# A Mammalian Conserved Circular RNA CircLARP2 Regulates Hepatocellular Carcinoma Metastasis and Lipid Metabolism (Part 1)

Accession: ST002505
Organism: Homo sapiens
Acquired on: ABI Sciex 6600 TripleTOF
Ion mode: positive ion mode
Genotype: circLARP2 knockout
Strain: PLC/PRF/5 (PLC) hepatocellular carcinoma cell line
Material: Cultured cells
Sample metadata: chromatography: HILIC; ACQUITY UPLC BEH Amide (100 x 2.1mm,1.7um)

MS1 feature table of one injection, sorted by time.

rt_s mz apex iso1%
1024 742.6484 5.5e6 42
1024 697.5908 4.7e6 65
1024 243.2103 3.5e6 -
1024 546.5232 3.4e6 38
1024 257.2258 2.8e6 -
1024 901.7266 2.4e6 -
1024 287.2725 2.3e6 -
1024 832.8093 1.8e6 -
1025 1025.8964 2.7e7 64
1025 943.7123 2.2e6 55
1026 589.5179 2.8e7 44
1026 782.7215 2.8e7 52
1026 621.4863 1.7e7 41
1026 509.4556 1.4e7 38
1026 813.6921 1.3e7 53
1026 878.7607 1.3e7 64
1026 537.4873 1.1e7 40
1026 595.4706 7.2e6 45
1026 974.8153 6.3e6 85
1026 905.7736 4.1e6 -
1026 852.7476 3.6e6 76
1026 1503.0976 3.3e6 -
1026 918.8458 3.3e6 -
1026 1484.0538 3.1e6 61
1026 980.8037 2.3e6 -
1026 367.3352 2.0e6 -
1027 561.4867 2.4e7 45
1027 839.7082 2.1e7 66
1027 883.7133 3.4e6 38
1027 787.6759 2.7e6 57
1027 829.6670 2.6e6 54
1027 965.8341 1.9e6 -
1027 855.6830 4.1e6 65
1027 1002.8438 2.4e6 63
1027 957.8091 2.0e6 -
1027 1073.8938 2.0e6 87
1028 904.7748 4.7e6 -
1028 565.5096 2.5e6 -
1028 1000.8302 2.2e6 75
1029 930.7918 3.5e6 65
1029 881.6996 3.4e6 54
1029 932.8051 3.3e6 -
1029 1425.3889 2.6e6 94
1030 669.5569 4.7e6 56
1030 964.8281 2.8e6 -
1030 958.8196 2.3e6 59
1030 664.6011 2.2e6 61
1030 865.7238 1.5e7 58
1030 647.5023 5.1e6 50
1031 914.8148 1.7e7 57
1031 979.8488 1.0e7 51
1031 891.7392 8.0e6 58
1031 955.7706 6.3e6 50
1031 587.5023 5.9e6 37
1031 878.7241 5.4e6 -
1031 383.3299 5.0e6 39
1031 274.2734 3.3e6 -
1031 945.7280 3.0e6 77
1031 1472.0525 2.7e6 -
1031 615.5336 2.7e6 50
1031 630.6169 1.9e6 53
1032 903.7404 1.8e7 54
1032 929.7550 1.6e7 61
1032 880.7758 1.2e7 77
1032 651.5331 5.1e6 -
1032 982.8200 3.9e6 79
1032 919.7137 3.2e6 63
1032 1091.9440 2.3e6 -
1032 859.7133 2.1e6 -
1033 625.5177 9.0e6 49
1033 535.5073 8.0e6 48
1033 908.8039 6.4e6 71
1033 695.5725 6.0e6 66
1033 885.7281 3.8e6 -
1033 940.8297 3.5e6 -
1033 610.5264 2.6e6 -
1033 863.7454 2.5e6 67
1034 912.7988 1.6e7 55
1034 907.7816 5.8e6 -
1034 509.4915 3.5e6 39
1034 869.6975 1.8e7 45
1034 1065.9281 1.5e7 65
1034 905.8290 1.3e7 92
1034 919.8482 1.1e7 -
1034 936.7988 9.3e6 56
1034 1039.9126 8.9e6 59
1034 843.6825 8.6e6 54
1034 801.6928 6.7e6 50
1034 906.7903 6.6e6 -
1034 962.8140 5.6e6 -
1034 597.4869 4.4e6 -
1034 690.6171 4.2e6 -
1034 933.7944 3.5e6 -
1034 1005.8643 3.2e6 -
1035 976.8308 3.0e7 73
1035 1658.4431 7.3e6 105
1035 893.8359 5.7e6 -
1035 1633.4338 4.5e6 -
1036 932.8602 1.9e7 66
1036 1684.4608 8.4e6 104
